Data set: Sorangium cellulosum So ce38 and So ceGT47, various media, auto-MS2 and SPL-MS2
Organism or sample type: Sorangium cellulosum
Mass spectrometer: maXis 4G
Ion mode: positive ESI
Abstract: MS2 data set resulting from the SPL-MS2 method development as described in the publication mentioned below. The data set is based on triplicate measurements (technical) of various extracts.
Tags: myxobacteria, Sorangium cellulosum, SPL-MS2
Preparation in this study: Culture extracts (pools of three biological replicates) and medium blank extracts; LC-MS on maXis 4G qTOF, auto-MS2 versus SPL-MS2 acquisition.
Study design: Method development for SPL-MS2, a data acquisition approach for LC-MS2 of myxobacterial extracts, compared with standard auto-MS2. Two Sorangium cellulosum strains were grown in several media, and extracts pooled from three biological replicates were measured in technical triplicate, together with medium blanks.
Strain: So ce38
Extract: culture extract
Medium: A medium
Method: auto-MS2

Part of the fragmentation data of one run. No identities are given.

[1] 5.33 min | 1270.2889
m/z: 295.1016,421.3456,422.3475,439.3558,440.3592,457.3661,458.3702,597.3787,615.3865,633.3979
rel. int.: 135,505,169,999,437,542,170,143,171,174

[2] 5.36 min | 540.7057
m/z: 185.1645,199.1805,213.1600,214.1631,227.1753,229.1547,312.2280,313.2310,326.2435,425.3109
rel. int.: 248,82,999,173,466,245,850,142,345,121

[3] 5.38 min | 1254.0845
m/z: 309.1168,421.3459,422.3476,439.3555,440.3588,457.3665,458.3691,597.3770,615.3879,633.3998
rel. int.: 153,614,171,999,378,664,268,140,254,194

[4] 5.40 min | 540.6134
m/z: 185.1646,199.1800,213.1601,214.1633,227.1760,229.1553,312.2281,313.2299,326.2435,425.3106
rel. int.: 251,100,999,170,405,188,943,120,307,115

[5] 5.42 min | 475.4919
m/z: 183.1492,219.1507,220.1500,229.1553,230.1575,231.1578,245.1249,247.1442,283.1451,376.2198
rel. int.: 43,270,56,999,141,46,43,206,46,54

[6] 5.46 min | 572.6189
m/z: 197.1279,213.1236,214.1264,233.1646,247.1113,251.1613,261.1597,262.1626,312.1907,360.2250
rel. int.: 62,999,150,257,42,31,362,66,60,46

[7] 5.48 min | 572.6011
m/z: 213.1231,214.1261,233.1646,234.1663,245.1295,261.1606,262.1644,312.1910,328.2169,360.2273
rel. int.: 999,88,285,70,52,382,43,96,44,53

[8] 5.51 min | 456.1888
m/z: 185.1656,199.1810,200.1835,213.1602,227.1755,228.1791,229.1548,230.1574,231.1703,340.2588
rel. int.: 65,769,81,50,999,147,211,26,205,29

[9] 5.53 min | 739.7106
m/z: 199.1804,227.1757,257.1248,299.1712,341.2176,385.1825,412.2546,413.2560,455.2120,476.7392
rel. int.: 486,402,324,503,829,372,999,323,526,551

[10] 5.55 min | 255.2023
m/z: 171.0816,181.0651,197.0599,199.0757,200.0790,209.0599,227.0705,228.0734,237.0548,238.0584
rel. int.: 64,228,52,999,182,57,837,116,349,67

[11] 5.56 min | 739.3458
m/z: 199.1802,227.1749,255.0660,299.1719,341.2184,412.2544,455.2134,497.3419,525.3400,568.2958
rel. int.: 225,242,703,481,668,999,236,327,296,307

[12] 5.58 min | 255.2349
m/z: 171.0805,181.0652,197.0595,199.0759,200.0789,209.0633,227.0707,228.0742,237.0552,238.0591
rel. int.: 65,279,60,999,151,48,829,110,384,48

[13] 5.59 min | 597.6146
m/z: 255.0648,256.1666,270.1812,271.1839,355.2707,369.2489,383.2640,384.2685,454.3372,482.3325
rel. int.: 469,125,999,159,188,238,562,140,140,150

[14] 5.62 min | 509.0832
m/z: 201.1395,229.1198,229.1339,247.1065,255.0650,256.0685,257.1284,265.1179,344.1599,491.2280
rel. int.: 65,42,57,28,999,216,116,27,50,32

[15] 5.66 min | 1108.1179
m/z: 421.3453,422.3492,439.3559,440.3595,441.3619,457.3666,458.3696,571.3957,597.3764,615.3878
rel. int.: 564,157,999,372,81,424,131,79,100,78

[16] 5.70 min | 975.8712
m/z: 163.0602,321.1522,341.1435,399.3261,421.3449,439.3563,440.3589,457.3665,458.3691,615.3884
rel. int.: 128,111,111,121,274,881,288,999,370,184

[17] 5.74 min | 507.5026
m/z: 217.1338,218.1366,245.1279,246.1322,263.1395,264.1413,360.1900,361.1925,392.1960,393.1992
rel. int.: 755,121,999,179,289,50,203,37,282,66

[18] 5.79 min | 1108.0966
m/z: 321.0811,421.3454,422.3484,423.3582,439.3561,440.3590,457.3656,571.3970,597.3771,615.3868
rel. int.: 80,483,172,92,999,313,169,118,94,88

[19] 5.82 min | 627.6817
m/z: 215.1390,286.1768,310.2121,328.2233,371.2651,381.2491,399.2592,400.2622,484.3499,512.3428
rel. int.: 165,321,460,230,158,124,999,226,127,217

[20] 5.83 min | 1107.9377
m/z: 321.0811,421.3453,422.3479,439.3564,440.3592,457.3659,571.3940,597.3754,615.3857,616.3918
rel. int.: 110,548,167,999,380,166,137,104,142,97

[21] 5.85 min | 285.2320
m/z: 197.0599,214.0620,225.0550,229.0864,230.0900,242.0575,243.0606,253.0491,270.0525,271.0558
rel. int.: 66,64,156,160,35,337,38,51,999,159

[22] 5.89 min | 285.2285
m/z: 197.0599,214.0621,225.0547,229.0863,230.0901,242.0572,243.0620,257.0810,270.0526,271.0557
rel. int.: 102,38,146,164,40,394,65,61,999,153

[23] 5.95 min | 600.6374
m/z: 213.1237,214.1280,262.1184,265.1548,326.2050,399.1116,416.1394,515.2076,546.1794,563.2041
rel. int.: 999,118,117,67,77,73,145,88,67,155

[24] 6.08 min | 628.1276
m/z: 229.1809,300.1917,301.1963,310.2117,311.2570,329.2687,413.2733,506.8847,519.2675,519.7693
rel. int.: 107,999,179,119,95,174,159,115,190,157

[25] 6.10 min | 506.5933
m/z: 189.0875,212.1027,215.9978,217.0817,217.9945,243.9925,286.1028,317.1448,425.2857,445.2405
rel. int.: 697,555,999,720,538,419,526,438,456,579

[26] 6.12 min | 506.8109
m/z: 189.0875,212.1025,212.1395,215.9984,217.0822,217.9953,286.1025,317.1446,425.2860,445.2404
rel. int.: 598,999,592,799,581,750,632,609,833,593

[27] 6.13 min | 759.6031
m/z: 212.1037,230.1141,425.2846,555.3118,741.3105,749.8211,750.3206,750.8195,751.3196,751.8165
rel. int.: 443,455,668,673,483,999,994,976,967,609

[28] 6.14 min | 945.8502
m/z: 421.3456,422.3486,423.3586,439.3563,440.3591,457.3662,571.3970,597.3773,615.3840,760.3253
rel. int.: 937,290,138,999,383,205,108,103,118,114

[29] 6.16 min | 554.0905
m/z: 215.1391,221.1286,227.1137,231.1131,243.1335,249.1233,267.1092,356.1560,390.2015,469.2400
rel. int.: 294,811,999,407,451,446,288,467,333,293

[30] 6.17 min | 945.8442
m/z: 381.3159,421.3452,422.3484,423.3579,439.3558,440.3575,457.3657,458.3727,571.3992,597.3768
rel. int.: 111,786,290,159,999,425,223,91,140,87

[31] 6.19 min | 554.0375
m/z: 176.1071,187.1439,215.1387,221.1283,227.1140,231.1132,243.1341,249.1234,356.1552,390.2010
rel. int.: 262,284,314,568,999,367,290,498,483,361

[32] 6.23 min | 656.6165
m/z: 215.1398,221.1283,231.1131,243.1344,249.1236,277.1180,295.1279,344.1958,408.2119,491.2499
rel. int.: 311,380,966,701,818,808,344,999,319,429

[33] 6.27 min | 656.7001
m/z: 215.1396,221.1288,231.1129,243.1339,249.1228,277.1179,295.1290,344.1956,408.2117,491.2495
rel. int.: 277,307,650,686,803,620,276,999,274,333

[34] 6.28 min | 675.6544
m/z: 169.0953,229.1177,300.1911,301.1936,316.1652,376.1864,388.1506,447.2601,473.2361,544.2761
rel. int.: 116,90,999,122,101,98,98,307,73,95

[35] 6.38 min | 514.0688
m/z: 188.0709,199.1803,205.0976,227.1754,256.1295,276.1334,298.2123,327.2030,355.1975,426.2329
rel. int.: 753,510,614,886,519,472,999,655,586,386

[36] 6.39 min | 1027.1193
m/z: 298.2127,355.1969,397.2791,426.2334,630.3235,631.3254,652.4012,729.3913,751.4697,822.5067
rel. int.: 219,200,113,227,999,369,94,94,183,144

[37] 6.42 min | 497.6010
m/z: 219.2113,220.2149,229.1786,237.2214,238.2248,243.1956,255.2318,311.2585,312.2617,329.2679
rel. int.: 692,207,336,999,169,228,404,551,141,840

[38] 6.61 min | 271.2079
m/z: 153.0194,187.0748,197.0601,215.0705,216.0750,225.0562,243.0654,244.0683,253.0498,254.0536
rel. int.: 99,66,133,719,75,64,999,126,419,53

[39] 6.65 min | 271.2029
m/z: 153.0194,197.0596,215.0705,216.0733,225.0559,229.0480,243.0652,244.0681,253.0495,254.0537
rel. int.: 94,238,916,136,105,113,999,194,547,91

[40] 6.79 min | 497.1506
m/z: 317.0775,318.0812,319.0730,335.0878,336.0902,337.0858,346.1046,374.0996,392.1100,497.1473
rel. int.: 999,146,95,364,80,56,101,100,41,26

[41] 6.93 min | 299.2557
m/z: 199.0759,225.0553,238.0630,243.1017,254.0575,255.0663,256.0693,271.0975,283.0604,284.0670
rel. int.: 113,106,204,318,239,569,150,115,999,459

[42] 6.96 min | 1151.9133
m/z: 169.1227,187.1336,205.1435,206.1468,253.1072,271.1175,307.1391,321.1528,322.1569,365.2163
rel. int.: 128,340,999,146,192,252,183,682,115,245

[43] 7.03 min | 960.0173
m/z: 207.1740,233.1888,381.3144,421.3458,422.3486,439.3565,440.3592,457.3666,458.3697,615.3876
rel. int.: 122,158,181,581,167,999,346,899,303,149

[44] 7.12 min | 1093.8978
m/z: 321.0794,321.1546,405.3519,423.3611,424.3655,441.3723,555.4033,573.4147,599.3932,731.4398
rel. int.: 154,159,223,999,316,238,203,248,167,159

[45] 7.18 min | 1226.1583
m/z: 253.1063,257.1021,271.1176,289.1279,307.1385,321.1541,321.1893,453.1965,1221.9915,1222.9946
rel. int.: 478,432,999,392,666,925,442,383,940,415

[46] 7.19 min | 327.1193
m/z: 208.9844,209.9897,210.9975,237.0119,249.0159,273.0518,291.0618,292.0646,293.0567,309.0718
rel. int.: 56,62,39,41,37,43,999,156,87,194

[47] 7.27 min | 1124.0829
m/z: 161.1174,253.1062,271.1183,287.1122,289.1280,307.1383,321.1545,321.1902,322.1578,337.1484
rel. int.: 153,300,761,133,254,500,999,405,141,571

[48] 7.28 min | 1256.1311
m/z: 257.1013,271.1181,289.1275,307.1383,321.1536,321.1901,337.1494,439.1806,467.2105,497.2202
rel. int.: 206,606,205,550,972,483,999,405,213,216

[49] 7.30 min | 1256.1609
m/z: 253.1067,271.1174,289.1281,307.1381,321.1544,321.1903,322.1571,337.1489,439.1806,467.2115
rel. int.: 291,663,247,747,999,520,189,948,369,289

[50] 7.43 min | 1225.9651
m/z: 253.1081,271.1172,293.1240,307.1384,321.1530,431.1904,439.1771,1221.9933,1222.9960,1223.9951
rel. int.: 90,97,63,119,70,57,63,999,523,121

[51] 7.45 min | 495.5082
m/z: 153.1287,171.1383,172.1397,189.1493,209.0812,239.0909,253.1074,257.1029,271.1184,281.1739
rel. int.: 100,999,97,89,113,93,245,142,268,132

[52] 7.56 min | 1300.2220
m/z: 171.1378,269.1026,321.1537,322.1590,323.1329,337.1483,349.2210,483.2066,497.2225,1267.6206
rel. int.: 137,149,705,170,999,783,290,253,165,152

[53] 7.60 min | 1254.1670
m/z: 171.1389,257.1017,271.1178,289.1277,293.1228,307.1387,321.1538,349.2212,439.1802,453.1964
rel. int.: 227,282,612,261,240,414,999,220,349,334

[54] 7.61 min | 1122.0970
m/z: 171.1384,239.0910,253.1073,257.1015,271.1175,289.1280,293.1228,307.1383,321.1540,453.1952
rel. int.: 292,278,292,331,777,304,243,433,999,300

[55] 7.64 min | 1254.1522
m/z: 257.1026,271.1178,275.1117,289.1280,293.1227,307.1384,321.1541,335.2055,439.1799,453.1957
rel. int.: 230,727,204,220,304,470,999,221,379,420

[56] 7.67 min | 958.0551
m/z: 419.3290,437.3403,438.3433,439.3519,455.3513,456.3545,457.3580,473.3622,595.3622,613.3712
rel. int.: 194,899,276,93,999,354,101,81,80,115

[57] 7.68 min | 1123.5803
m/z: 253.1068,271.1174,289.1286,307.1377,321.1541,321.1901,337.1482,338.1509,431.1894,467.2097
rel. int.: 308,851,278,735,983,376,999,221,204,214

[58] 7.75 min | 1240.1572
m/z: 253.1071,271.1179,289.1282,307.1386,321.1548,321.1906,322.1577,431.1905,439.1805,467.2117
rel. int.: 143,399,119,289,999,267,145,122,230,124

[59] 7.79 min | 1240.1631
m/z: 253.1076,271.1179,289.1281,307.1388,321.1550,321.1905,322.1579,431.1905,439.1805,467.2122
rel. int.: 142,392,120,264,999,281,147,107,205,129

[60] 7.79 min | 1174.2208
m/z: 253.1065,271.1177,289.1286,307.1385,321.1544,321.1911,322.1573,431.1914,439.1800,467.2118
rel. int.: 166,514,207,278,999,271,216,187,208,188

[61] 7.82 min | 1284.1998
m/z: 189.1489,271.1180,293.1224,321.1546,322.1573,323.1335,324.1367,349.2216,455.1754,483.2060
rel. int.: 82,115,91,999,153,735,107,265,112,295

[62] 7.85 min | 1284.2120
m/z: 171.1393,271.1169,321.1534,322.1581,323.1328,324.1366,337.1493,349.2216,455.1740,483.2052
rel. int.: 186,243,999,222,922,200,202,233,134,291

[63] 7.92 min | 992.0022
m/z: 161.0811,171.1381,189.1481,271.1165,289.1271,321.1547,322.1581,323.1335,324.1371,349.2217
rel. int.: 169,383,154,242,131,720,128,999,190,183

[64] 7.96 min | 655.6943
m/z: 171.1382,189.1485,209.0806,239.0914,253.1071,257.1020,271.1173,272.1223,289.1275,307.1380
rel. int.: 870,165,212,283,674,309,999,174,198,367

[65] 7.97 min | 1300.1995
m/z: 171.1378,253.1071,257.1030,271.1176,307.1388,321.1547,337.1491,338.1524,349.2197,439.1799
rel. int.: 195,196,130,323,251,551,999,113,296,121

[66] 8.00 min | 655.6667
m/z: 171.1387,189.1486,209.0808,239.0909,253.1074,257.1021,271.1177,272.1212,289.1275,307.1383
rel. int.: 792,205,270,334,500,423,999,167,242,235

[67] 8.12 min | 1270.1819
m/z: 253.1068,271.1169,289.1286,293.1219,307.1385,321.1547,323.1329,349.2215,439.1796,469.1895
rel. int.: 430,736,299,252,695,999,983,631,351,307

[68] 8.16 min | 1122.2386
m/z: 253.1065,257.1022,271.1180,289.1280,307.1382,321.1548,321.1892,322.1574,431.1898,453.1966
rel. int.: 155,224,588,215,396,999,213,186,220,129

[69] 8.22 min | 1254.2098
m/z: 253.1070,257.1023,271.1182,275.1141,289.1279,293.1216,321.1543,321.1908,322.1574,453.1962
rel. int.: 93,96,251,107,97,122,999,230,226,132

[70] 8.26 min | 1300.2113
m/z: 269.1019,271.1172,307.1392,321.1535,337.1488,338.1529,349.2212,439.1805,467.2115,483.2067
rel. int.: 159,344,257,379,999,247,236,186,136,192

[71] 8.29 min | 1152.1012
m/z: 171.1382,189.1489,253.1071,271.1172,321.1545,322.1568,323.1332,337.1490,349.2219,483.2057
rel. int.: 310,156,134,344,999,208,579,203,382,130

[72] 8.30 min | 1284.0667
m/z: 189.1492,271.1174,289.1287,307.1384,321.1542,322.1574,337.1490,349.2221,431.1890,439.1799
rel. int.: 197,599,203,477,999,175,958,598,168,271

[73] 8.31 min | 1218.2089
m/z: 171.1378,271.1172,307.1384,321.1536,322.1559,323.1329,337.1500,349.2202,350.2249,483.2057
rel. int.: 149,273,278,999,205,406,416,476,159,180

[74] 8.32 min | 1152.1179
m/z: 171.1391,177.0762,189.1493,271.1166,307.1386,321.1534,323.1327,337.1491,349.2210,365.2160
rel. int.: 344,277,203,326,179,999,820,264,264,264

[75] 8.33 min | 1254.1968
m/z: 253.1070,257.1022,271.1178,289.1283,307.1386,321.1539,349.2216,439.1799,453.1958,467.2108
rel. int.: 462,350,999,307,594,903,451,469,473,304

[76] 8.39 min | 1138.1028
m/z: 171.1382,189.1483,253.1075,271.1176,289.1285,307.1382,321.1547,323.1329,349.2216,483.2040
rel. int.: 401,190,290,925,230,543,749,999,417,187

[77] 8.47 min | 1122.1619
m/z: 171.1384,189.1488,239.0908,253.1067,257.1018,271.1176,289.1274,307.1389,321.1534,349.2217
rel. int.: 476,282,285,352,326,999,421,764,963,452

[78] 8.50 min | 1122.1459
m/z: 171.1385,239.0915,253.1069,257.1026,271.1176,289.1270,307.1386,321.1543,349.2214,467.2122
rel. int.: 368,268,509,294,999,351,797,611,340,271

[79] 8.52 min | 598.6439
m/z: 156.1021,163.1131,181.1230,251.1614,268.1912,269.1925,275.1992,301.2164,319.2270,430.2920
rel. int.: 196,113,337,199,999,141,141,491,189,166

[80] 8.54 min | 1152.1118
m/z: 171.1383,189.1488,253.1075,271.1175,289.1277,307.1386,321.1544,322.1559,337.1486,349.2218
rel. int.: 312,242,383,687,227,512,999,194,721,516

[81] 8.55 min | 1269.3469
m/z: 253.1076,271.1171,289.1272,307.1386,321.1537,337.1492,349.2210,439.1793,453.1953,467.2111
rel. int.: 343,882,274,844,999,343,505,414,291,398

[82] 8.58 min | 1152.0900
m/z: 171.1386,189.1484,253.1073,271.1176,287.1126,289.1282,307.1383,321.1541,337.1488,349.2210
rel. int.: 282,184,268,676,218,216,498,999,783,512

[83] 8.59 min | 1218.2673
m/z: 189.1496,253.1073,271.1178,289.1268,307.1380,321.1536,322.1579,335.2064,337.1495,349.2211
rel. int.: 168,207,426,193,483,999,150,142,503,568

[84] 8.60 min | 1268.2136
m/z: 253.1073,271.1175,272.1209,289.1277,307.1390,321.1547,321.1909,322.1583,431.1916,467.2108
rel. int.: 169,462,96,136,213,999,346,186,146,160

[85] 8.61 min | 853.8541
m/z: 433.2163,438.2015,560.2484,578.2595,579.2626,596.2687,817.3653,835.3770,836.3786,837.3815
rel. int.: 109,123,139,463,124,195,176,999,574,125

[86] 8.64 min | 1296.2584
m/z: 171.1381,189.1490,253.1075,271.1173,289.1280,307.1381,321.1545,322.1572,349.2215,467.2094
rel. int.: 112,121,133,461,151,230,999,201,453,130

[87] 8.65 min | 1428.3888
m/z: 253.1067,271.1180,307.1385,321.1543,322.1576,349.2216,431.1902,439.1801,467.2109,481.2267
rel. int.: 133,328,203,999,162,428,134,170,203,108

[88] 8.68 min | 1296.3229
m/z: 253.1077,271.1173,307.1385,321.1537,322.1562,349.2229,365.2148,431.1901,467.2122,481.2251
rel. int.: 122,287,222,999,152,359,122,116,193,150

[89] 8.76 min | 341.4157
m/z: 200.0702,217.0974,264.1753,267.1981,268.1338,268.2065,282.1852,306.1845,324.1956,325.1992
rel. int.: 49,84,137,64,56,193,75,49,999,235

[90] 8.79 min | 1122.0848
m/z: 171.1384,189.1491,253.1071,257.1021,271.1180,289.1284,307.1387,321.1544,349.2219,453.1960
rel. int.: 277,229,524,286,999,286,744,541,328,270

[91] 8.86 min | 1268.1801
m/z: 171.1386,253.1074,271.1181,289.1284,307.1390,321.1551,322.1577,349.2223,439.1808,467.2118
rel. int.: 133,125,403,130,241,999,145,365,243,118

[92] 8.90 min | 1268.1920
m/z: 171.1388,253.1075,271.1180,307.1391,321.1552,322.1576,349.2223,431.1904,439.1806,467.2116
rel. int.: 119,135,369,224,999,162,339,114,226,119

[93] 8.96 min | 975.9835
m/z: 171.1382,189.1489,253.1080,257.1018,271.1178,289.1283,307.1385,321.1540,322.1569,349.2212
rel. int.: 372,149,273,152,771,379,377,999,203,258

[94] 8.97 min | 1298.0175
m/z: 171.1385,271.1172,293.1228,321.1544,322.1575,337.1491,338.1516,349.2215,453.1964,497.2219
rel. int.: 121,96,94,999,159,460,95,260,80,117

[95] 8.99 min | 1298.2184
m/z: 171.1385,271.1179,275.1125,293.1224,321.1546,322.1573,337.1492,338.1523,349.2212,497.2207
rel. int.: 105,150,70,98,999,151,487,92,314,109

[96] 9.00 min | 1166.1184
m/z: 171.1380,189.1481,269.1021,271.1174,281.1746,321.1535,322.1568,337.1482,338.1521,349.2207
rel. int.: 230,162,118,235,98,999,223,580,144,383

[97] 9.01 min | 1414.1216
m/z: 253.1069,271.1174,289.1279,307.1386,321.1542,349.2212,417.1744,431.1889,439.1794,467.2108
rel. int.: 344,730,342,638,999,702,303,340,546,493

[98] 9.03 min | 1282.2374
m/z: 253.1077,257.1021,271.1177,289.1281,307.1378,321.1540,322.1565,349.2209,453.1961,467.2116
rel. int.: 272,258,604,244,516,999,215,350,247,215

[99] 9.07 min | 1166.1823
m/z: 171.1382,189.1485,253.1061,269.1010,271.1173,321.1538,322.1563,337.1490,338.1529,349.2216
rel. int.: 206,113,122,149,264,999,175,684,150,339

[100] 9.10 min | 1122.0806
m/z: 171.1385,189.1493,253.1073,257.1029,271.1174,289.1282,307.1381,321.1541,322.1575,349.2220
rel. int.: 381,305,242,195,834,333,702,999,292,537

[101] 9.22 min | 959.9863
m/z: 163.0605,221.1895,321.0813,405.3512,423.3621,424.3650,441.3725,442.3755,599.3932,600.3956
rel. int.: 83,69,75,113,871,291,999,340,220,91

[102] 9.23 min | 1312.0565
m/z: 253.1080,271.1177,307.1382,321.1546,337.1492,349.2216,423.3606,431.1901,441.3713,467.2114
rel. int.: 249,618,588,999,807,549,222,388,426,263

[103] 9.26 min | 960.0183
m/z: 163.0604,247.2061,405.3505,423.3613,424.3648,441.3721,442.3752,455.3513,599.3947,600.3951
rel. int.: 77,72,114,911,314,999,319,131,241,82

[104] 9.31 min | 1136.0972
m/z: 171.1387,189.1490,253.1075,271.1182,289.1284,307.1391,321.1551,322.1578,349.2224,431.1907
rel. int.: 239,166,182,509,161,230,999,154,332,110

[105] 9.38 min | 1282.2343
m/z: 171.1391,189.1489,271.1173,293.1227,321.1545,322.1577,349.2218,350.2241,453.1960,481.2282
rel. int.: 121,79,185,91,999,139,303,76,98,84

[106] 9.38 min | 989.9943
m/z: 161.0812,171.1387,189.1493,253.1083,271.1168,289.1274,303.1432,321.1548,322.1581,349.2223
rel. int.: 117,337,270,105,325,132,122,999,161,473

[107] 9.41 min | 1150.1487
m/z: 171.1387,271.1191,321.1540,322.1561,349.2221,423.3621,424.3651,441.3722,442.3749,599.3925
rel. int.: 101,148,719,121,204,678,189,999,272,140

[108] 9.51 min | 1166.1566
m/z: 161.0816,171.1386,189.1490,271.1182,321.1543,322.1559,337.1497,338.1520,349.2217,943.5244
rel. int.: 95,332,182,225,999,190,588,105,422,105

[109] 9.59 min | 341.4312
m/z: 156.0819,158.0609,196.1123,200.0708,202.0867,217.0975,268.2061,282.1850,324.1963,325.1988
rel. int.: 74,132,89,223,76,115,138,101,999,245

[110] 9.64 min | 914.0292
m/z: 203.1798,217.1953,279.1075,405.3512,423.3619,424.3649,441.3724,442.3753,599.3931,600.3954
rel. int.: 80,70,73,95,916,282,999,367,158,73

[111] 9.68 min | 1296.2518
m/z: 171.1383,189.1487,253.1071,271.1177,289.1281,307.1384,321.1547,322.1576,349.2220,431.1902
rel. int.: 144,113,121,368,119,211,999,158,379,112

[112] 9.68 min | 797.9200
m/z: 203.1791,247.2065,321.1548,349.2203,405.3507,423.3612,424.3647,441.3712,442.3759,599.3904
rel. int.: 154,105,217,164,144,980,357,999,282,140

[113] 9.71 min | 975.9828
m/z: 161.0810,171.1391,189.1487,253.1070,271.1174,289.1263,307.1385,321.1545,349.2226,431.1912
rel. int.: 205,237,228,286,545,340,287,999,358,180

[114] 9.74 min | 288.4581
m/z: 270.2775
rel. int.: 999

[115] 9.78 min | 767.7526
m/z: 203.1800,217.1947,233.1902,247.2058,405.3505,423.3614,424.3646,441.3718,442.3758,599.3921
rel. int.: 166,121,119,111,170,999,355,848,359,183

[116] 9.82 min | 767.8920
m/z: 203.1796,221.1908,247.2055,405.3504,423.3611,424.3636,441.3721,442.3751,443.3786,599.3927
rel. int.: 156,109,103,124,971,398,999,293,102,192

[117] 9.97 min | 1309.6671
m/z: 171.1383,189.1490,271.1167,281.1739,321.1541,322.1576,349.2214,350.2256,481.2278,509.2948
rel. int.: 104,185,254,87,999,107,394,91,127,123

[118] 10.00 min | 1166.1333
m/z: 171.1373,189.1486,253.1068,271.1170,289.1281,321.1541,322.1576,337.1495,349.2222,497.2230
rel. int.: 335,168,168,284,154,999,170,574,568,159
